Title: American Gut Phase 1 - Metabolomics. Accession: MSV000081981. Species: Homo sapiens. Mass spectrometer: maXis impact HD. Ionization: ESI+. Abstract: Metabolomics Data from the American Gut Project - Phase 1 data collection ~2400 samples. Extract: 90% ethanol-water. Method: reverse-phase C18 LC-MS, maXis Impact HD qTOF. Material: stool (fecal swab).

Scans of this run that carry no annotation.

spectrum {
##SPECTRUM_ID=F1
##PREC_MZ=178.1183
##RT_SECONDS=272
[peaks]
119.0478(100)
140.9895(58)
153.9118(24)
153.9308(23)
151.1335(19)
}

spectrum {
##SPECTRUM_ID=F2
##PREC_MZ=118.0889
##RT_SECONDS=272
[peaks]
118.0862(100)
117.0713(14)
}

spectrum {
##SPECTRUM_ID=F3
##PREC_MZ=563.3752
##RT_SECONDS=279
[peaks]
563.3824(100)
104.0458(11)
157.1185(10)
152.0582(10)
561.3177(9)
399.0839(9)
97.0669(8)
318.9511(8)
384.1269(8)
133.0844(7)
395.2016(7)
521.2325(7)
146.0901(7)
449.9893(7)
511.7322(6)
266.9965(6)
99.9877(6)
299.1366(6)
151.1266(6)
481.2415(6)
136.0159(5)
177.1081(5)
436.0306(5)
439.2234(5)
455.9835(5)
545.3241(5)
235.0942(5)
439.9759(5)
}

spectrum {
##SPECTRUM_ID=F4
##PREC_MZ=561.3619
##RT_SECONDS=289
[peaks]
561.3571(100)
133.0872(13)
326.9267(12)
335.1384(12)
127.0218(11)
550.9480(10)
460.7350(8)
83.0752(8)
508.3159(8)
558.3163(8)
189.0194(8)
99.9841(7)
354.1645(7)
502.2237(7)
139.0763(7)
544.3516(7)
343.1578(6)
435.2764(6)
544.4145(6)
89.0588(6)
477.1332(6)
245.8896(6)
452.7245(6)
545.2903(6)
215.1238(5)
288.1136(5)
308.1920(5)
469.2576(5)
}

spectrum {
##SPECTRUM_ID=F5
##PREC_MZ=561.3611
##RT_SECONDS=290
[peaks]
561.3641(100)
223.0659(11)
328.0869(10)
129.0741(10)
316.1239(10)
546.3009(10)
290.2272(9)
545.3143(9)
323.0870(9)
525.1703(9)
115.9586(9)
173.1286(9)
81.0690(8)
89.0591(8)
203.9188(8)
431.7990(8)
500.9709(8)
535.0777(8)
559.1824(8)
208.8620(8)
219.1741(8)
251.0996(8)
317.0647(8)
320.6982(8)
362.0637(8)
260.1154(7)
224.1313(7)
271.0561(7)
}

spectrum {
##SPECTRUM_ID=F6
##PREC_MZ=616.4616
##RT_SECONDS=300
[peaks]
393.9779(100)
245.9379(94)
616.4701(88)
247.9324(82)
117.0901(81)
475.9947(77)
287.9485(74)
246.9220(71)
289.9432(57)
540.0052(56)
455.9860(50)
274.9274(50)
225.9317(50)
243.9411(50)
477.9872(50)
230.9272(44)
292.9229(44)
269.9331(44)
558.0189(42)
329.9538(41)
286.0684(39)
331.9519(38)
349.9692(38)
244.9255(37)
212.9169(36)
183.9529(34)
285.9522(32)
227.9288(28)
}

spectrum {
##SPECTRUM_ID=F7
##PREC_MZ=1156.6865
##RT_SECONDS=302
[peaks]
1156.6852(100)
945.5370(44)
212.1646(43)
538.3223(39)
443.2471(37)
232.0903(24)
425.2452(23)
601.3571(22)
184.1702(21)
112.9197(20)
343.1345(19)
556.3397(19)
387.2153(19)
258.1152(17)
669.4058(17)
444.2516(17)
541.2858(16)
415.2491(15)
752.4460(15)
240.1435(14)
310.2137(14)
602.3560(14)
859.5079(14)
841.4947(13)
169.1415(13)
539.3257(12)
356.2120(12)
753.5475(12)
}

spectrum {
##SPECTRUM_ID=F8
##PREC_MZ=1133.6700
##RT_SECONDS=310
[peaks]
357.1475(100)
745.4128(51)
411.2523(31)
746.4096(22)
358.1502(20)
412.2561(16)
747.4127(9)
1133.6711(9)
591.2945(6)
375.1609(5)
413.2570(5)
445.2214(4)
359.1458(4)
723.4155(3)
800.5144(3)
724.4221(3)
759.4503(3)
831.4412(3)
1129.6530(3)
748.3983(3)
446.2090(3)
529.1638(3)
758.4241(2)
799.5013(2)
174.9738(2)
740.7205(2)
731.1497(2)
523.2239(2)
}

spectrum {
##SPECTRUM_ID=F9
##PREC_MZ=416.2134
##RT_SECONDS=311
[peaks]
119.0851(100)
135.0801(18)
120.0870(12)
416.2180(6)
133.0660(5)
91.0548(3)
119.0441(3)
414.3370(2)
83.0489(2)
358.1570(2)
}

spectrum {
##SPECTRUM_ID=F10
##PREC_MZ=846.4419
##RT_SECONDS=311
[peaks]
415.2132(100)
119.0843(78)
437.1925(51)
416.2175(37)
432.2365(21)
135.0786(17)
120.0866(13)
281.1444(11)
433.2475(10)
357.1518(8)
133.0626(7)
307.2386(7)
206.0568(6)
438.1942(6)
416.0120(6)
147.0661(6)
266.0858(6)
484.1276(5)
367.9706(5)
336.1501(5)
141.1280(5)
397.7539(5)
402.1362(5)
843.6566(5)
834.9938(4)
704.2971(4)
134.9755(4)
431.2296(4)
}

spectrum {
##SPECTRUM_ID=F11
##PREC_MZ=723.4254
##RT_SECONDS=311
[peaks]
411.2478(100)
412.2516(40)
437.1917(27)
413.2663(18)
438.2108(13)
423.1694(12)
558.7853(11)
703.2952(10)
721.7167(9)
135.0769(8)
128.0605(8)
436.0197(8)
388.1617(8)
583.3030(8)
103.0357(8)
414.1631(8)
444.1495(7)
701.3072(7)
92.9831(7)
173.0929(7)
215.1756(7)
265.0798(7)
427.2274(7)
419.0220(6)
525.2544(6)
683.2719(6)
369.1435(6)
412.8364(6)
}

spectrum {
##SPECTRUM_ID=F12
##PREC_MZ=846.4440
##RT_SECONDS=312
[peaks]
415.2113(100)
119.0843(59)
437.1871(42)
432.2393(34)
135.0810(24)
416.2008(17)
416.2299(14)
415.1642(12)
189.1598(11)
413.0659(11)
569.2048(10)
277.1098(10)
708.7648(10)
844.4438(10)
163.0154(10)
341.1097(9)
833.4023(9)
282.2736(8)
605.2919(8)
177.1050(8)
534.0565(8)
752.8217(8)
766.3319(8)
275.8709(8)
837.4885(8)
214.1935(7)
357.1500(7)
358.1537(7)
}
